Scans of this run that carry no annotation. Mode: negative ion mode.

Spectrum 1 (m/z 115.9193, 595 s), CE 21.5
99.9243[12] 115.9193[100]

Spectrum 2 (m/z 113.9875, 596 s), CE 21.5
68.9942[100] 69.9976[89] 70.8817[12] 97.9298[29] 113.9877[19]

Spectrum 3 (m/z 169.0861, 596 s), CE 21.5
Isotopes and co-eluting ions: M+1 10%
71.0487[11] 125.0593[7] 125.0958[100] 169.0859[41]

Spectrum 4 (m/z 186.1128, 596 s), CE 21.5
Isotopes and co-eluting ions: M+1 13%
125.0959[59] 139.8879[4] 141.9035[3] 142.0948[4] 142.8969[12] 158.8917[20] 186.1125[100]

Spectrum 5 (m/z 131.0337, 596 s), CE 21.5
85.0643[11] 87.0435[20] 91.0276[5] 98.9378[7] 99.9244[33] 113.9249[100] 131.0336[18]

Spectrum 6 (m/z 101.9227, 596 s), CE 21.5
99.9243[100] 101.9226[44]

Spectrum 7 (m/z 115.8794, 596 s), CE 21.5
70.0111[5] 99.9243[100] 115.8789[6]

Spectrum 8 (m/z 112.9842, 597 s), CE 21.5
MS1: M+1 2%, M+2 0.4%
68.9942[100] 112.9843[10]

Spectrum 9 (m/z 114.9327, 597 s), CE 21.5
68.9943[14] 97.9298[11] 99.9243[80] 114.9327[100]

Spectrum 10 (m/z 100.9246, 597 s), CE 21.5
99.9243[36] 100.9246[36] 100.9321[100] 100.9667[1]

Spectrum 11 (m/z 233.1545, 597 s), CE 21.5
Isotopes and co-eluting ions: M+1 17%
52.0763[1] 53.0043[1] 83.0487[1] 188.9420[2] 233.1541[100]

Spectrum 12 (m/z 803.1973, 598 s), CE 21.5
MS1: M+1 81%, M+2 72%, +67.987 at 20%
91.0206[22] 149.0092[5] 165.0398[100] 223.0278[55] 239.0592[58]

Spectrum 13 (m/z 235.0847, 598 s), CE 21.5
68.9568[100] 90.9320[9] 103.9185[5] 128.9836[5] 145.0157[11] 146.9585[8] 202.9392[5]

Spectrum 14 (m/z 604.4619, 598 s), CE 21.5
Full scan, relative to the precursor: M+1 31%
258.9834[3] 315.7578[3] 376.1562[3] 386.3923[3] 604.4618[100]

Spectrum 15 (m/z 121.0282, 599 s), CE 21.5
60.0245[2] 61.9957[2] 94.0284[4] 96.9700[2] 104.9634[2] 121.0282[100]

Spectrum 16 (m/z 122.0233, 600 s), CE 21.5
64.9534[8] 69.9251[77] 94.0283[44] 122.0236[100]

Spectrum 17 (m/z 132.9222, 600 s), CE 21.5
100.9321[8] 115.9193[100] 116.9195[5] 132.9222[21]

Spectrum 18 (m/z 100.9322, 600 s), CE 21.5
99.9243[30] 100.8996[1] 100.9246[32] 100.9322[100] 100.9613[1]

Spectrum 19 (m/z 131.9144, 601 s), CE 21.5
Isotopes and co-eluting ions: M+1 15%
99.9242[8] 100.9322[5] 115.9193[100]

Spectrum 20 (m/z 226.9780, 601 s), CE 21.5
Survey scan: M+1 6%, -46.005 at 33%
68.9942[7] 71.0085[6] 71.0127[13] 112.9842[100]

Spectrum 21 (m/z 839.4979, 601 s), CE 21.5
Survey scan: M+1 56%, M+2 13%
64.9944[1] 69.8813[5] 83.8795[1] 98.9746[1] 152.0731[1] 346.8210[1] 355.8957[1] 441.7432[1] 779.5046[2] 839.4982[100]

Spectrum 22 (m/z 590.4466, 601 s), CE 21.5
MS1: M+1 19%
96.0838[1] 122.9245[1] 161.8955[1] 355.8942[2] 590.4464[100]

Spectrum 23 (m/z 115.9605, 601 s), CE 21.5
99.9243[100] 115.9597[6]

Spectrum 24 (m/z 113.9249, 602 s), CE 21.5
68.9943[40] 69.9976[35] 97.9299[11] 113.9249[100]

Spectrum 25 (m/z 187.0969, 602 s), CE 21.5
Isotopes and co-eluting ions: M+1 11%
99.9245[2] 113.9249[2] 115.9193[4] 116.9270[3] 125.0958[44] 126.0990[2] 142.8970[12] 143.8977[11] 158.8920[12] 159.8932[15] 187.0969[100]

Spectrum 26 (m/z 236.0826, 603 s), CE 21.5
91.9297[22] 103.9187[27] 145.9299[11] 168.0288[8] 174.0093[27] 176.0241[63] 178.0397[100] 183.9962[8] 200.2241[8] 205.1834[9] 214.1667[8] 236.0829[25]

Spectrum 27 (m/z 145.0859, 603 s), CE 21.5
99.9243[7] 100.9322[68] 101.9324[9] 115.9194[100] 116.9193[12] 116.9272[4]

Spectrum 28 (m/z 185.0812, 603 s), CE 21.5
63.0766[6] 77.9217[7] 97.0641[8] 123.0799[10] 125.0956[12] 138.8910[9] 140.8987[57] 141.0911[87] 156.8936[100] 185.0814[65]

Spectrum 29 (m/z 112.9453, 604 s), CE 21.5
68.9942[100]

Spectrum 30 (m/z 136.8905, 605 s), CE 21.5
93.0330[60] 136.8904[100]

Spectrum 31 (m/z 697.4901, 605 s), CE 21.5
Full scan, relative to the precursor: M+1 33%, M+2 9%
68.9915[26] 68.9958[6] 76.0453[1] 125.0958[4] 129.1685[1] 141.9648[1] 187.0965[10] 243.1237[4] 261.1348[4] 283.2648[5] 396.8481[1] 413.2187[2] 431.2296[11] 457.0439[1] 527.3945[20] 653.4152[1] 697.4898[100]

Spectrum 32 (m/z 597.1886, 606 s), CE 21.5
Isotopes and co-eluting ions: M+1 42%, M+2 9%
100.9322[15] 112.9844[16] 115.9193[39] 158.9743[100]

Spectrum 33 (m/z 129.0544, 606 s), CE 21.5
84.9835[56] 85.0277[100] 99.9244[61] 101.0228[40] 129.0542[47]

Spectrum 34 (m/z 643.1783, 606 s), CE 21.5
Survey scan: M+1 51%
67.9433[6] 70.0628[56] 78.8815[5] 100.9319[16] 115.9191[52] 118.9336[6] 122.8971[6] 158.9745[100] 228.7414[6] 614.4398[7]

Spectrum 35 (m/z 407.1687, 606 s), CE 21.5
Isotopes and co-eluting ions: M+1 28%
71.1853[13] 71.1909[35] 71.1944[23] 75.7832[11] 112.9842[100] 122.3470[12] 135.5060[12]

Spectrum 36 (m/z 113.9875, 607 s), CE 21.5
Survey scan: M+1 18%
68.9942[100] 69.9976[94] 97.9298[17] 113.9875[19]

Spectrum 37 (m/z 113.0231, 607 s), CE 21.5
68.9942[100]

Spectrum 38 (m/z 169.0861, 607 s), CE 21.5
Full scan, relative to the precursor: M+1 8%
71.0489[6] 123.0798[5] 125.0590[5] 125.0958[100] 169.0861[32]

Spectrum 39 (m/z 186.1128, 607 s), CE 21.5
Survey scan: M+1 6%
66.0763[2] 86.9320[3] 125.0958[59] 142.8971[12] 158.8918[14] 169.0502[3] 169.0851[3] 186.1127[100]

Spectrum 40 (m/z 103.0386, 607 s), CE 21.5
57.0331[100] 59.0120[16] 59.0486[25] 100.9244[31] 103.0384[34]

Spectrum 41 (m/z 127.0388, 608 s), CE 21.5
71.0768[75] 71.0810[96] 83.0486[100] 119.9814[35]

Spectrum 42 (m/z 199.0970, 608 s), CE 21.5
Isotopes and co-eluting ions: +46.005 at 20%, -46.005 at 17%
96.9250[17] 110.9415[16] 154.8942[15] 155.1063[54] 156.8938[48] 193.8534[12] 199.0970[100]

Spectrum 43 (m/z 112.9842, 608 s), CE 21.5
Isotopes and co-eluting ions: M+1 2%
68.9551[6] 68.9942[100] 112.9842[10]

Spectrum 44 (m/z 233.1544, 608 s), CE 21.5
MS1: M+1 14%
57.0641[1] 83.0486[2] 188.9415[2] 226.8888[1] 233.1541[100]

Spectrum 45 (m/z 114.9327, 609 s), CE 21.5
68.9942[29] 97.9298[10] 99.9243[71] 114.9327[100]

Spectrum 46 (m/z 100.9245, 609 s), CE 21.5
99.9243[41] 100.9016[1] 100.9246[39] 100.9321[100] 100.9664[1]

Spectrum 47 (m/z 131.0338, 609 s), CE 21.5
59.0123[10] 69.0327[11] 73.0272[7] 74.9136[8] 85.0644[31] 87.0436[52] 99.9245[45] 110.1014[9] 113.9247[100] 131.0338[18]

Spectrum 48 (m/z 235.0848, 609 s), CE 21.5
52.9764[20] 59.0274[21] 61.0753[20] 90.9320[81] 102.9319[39] 106.9269[29] 128.9847[21] 145.0159[100] 146.9586[81] 173.0107[34]

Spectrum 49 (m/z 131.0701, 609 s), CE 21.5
69.8861[7] 85.0645[12] 87.0437[29] 99.9246[35] 113.9248[100] 121.1599[8] 131.0701[34]

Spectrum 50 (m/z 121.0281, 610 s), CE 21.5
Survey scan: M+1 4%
94.0283[5] 121.0282[100]

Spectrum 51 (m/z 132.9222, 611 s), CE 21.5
100.9322[6] 115.9193[100] 116.9193[4] 132.9221[21]

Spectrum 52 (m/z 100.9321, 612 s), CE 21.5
57.0331[1] 100.9322[100]

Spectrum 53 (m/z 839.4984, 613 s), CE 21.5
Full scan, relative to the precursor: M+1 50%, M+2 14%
61.9866[1] 70.9041[2] 394.9767[1] 482.7768[1] 839.4990[100]

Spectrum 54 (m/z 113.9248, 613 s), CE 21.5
68.9942[78] 69.9976[67] 97.9296[14] 113.9249[100]

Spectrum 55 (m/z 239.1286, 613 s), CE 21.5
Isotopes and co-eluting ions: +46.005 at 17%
154.0622[9] 195.1379[100] 223.0285[26] 239.1291[27]

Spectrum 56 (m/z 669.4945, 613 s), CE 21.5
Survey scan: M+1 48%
125.0958[65] 159.1017[22] 178.9227[18] 185.0071[18] 187.0965[30] 238.0928[18] 243.1233[19] 263.8321[18] 274.7184[17] 283.2639[52] 403.2337[57] 527.3958[57] 669.4899[100]

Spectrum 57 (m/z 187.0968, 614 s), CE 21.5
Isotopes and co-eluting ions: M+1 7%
59.0122[3] 99.9245[3] 115.9194[2] 125.0599[3] 125.0958[48] 125.8348[2] 126.0989[2] 142.8972[7] 143.8979[8] 158.8917[11] 159.8925[13] 187.0968[100]

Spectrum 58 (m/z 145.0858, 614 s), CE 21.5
83.0485[5] 99.9242[5] 100.9321[41] 101.0594[5] 101.9321[5] 115.9193[100] 116.9194[11] 116.9272[4] 145.0860[6]

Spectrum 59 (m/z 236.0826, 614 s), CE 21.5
62.0465[12] 68.0280[12] 91.9298[26] 103.9188[34] 107.9245[16] 145.9295[17] 174.0083[19] 176.0241[75] 178.0402[100] 190.9283[13] 218.9907[27] 236.0849[19]

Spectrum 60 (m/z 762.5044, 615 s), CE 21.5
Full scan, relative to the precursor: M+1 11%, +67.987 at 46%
277.2173[100] 502.2947[6] 762.5076[22]

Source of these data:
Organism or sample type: Solanum lycopersicum
Mass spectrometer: Thermo Q Exactive Plus Orbitrap
Preparation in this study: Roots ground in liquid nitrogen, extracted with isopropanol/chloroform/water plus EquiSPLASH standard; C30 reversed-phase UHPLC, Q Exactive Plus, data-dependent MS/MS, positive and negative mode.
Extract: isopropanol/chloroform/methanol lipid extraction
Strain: Moneymaker
Method: C30 reversed phase, negative mode
Material: roots
Treatment: hypoxia (48 h waterlogging)
Dataset: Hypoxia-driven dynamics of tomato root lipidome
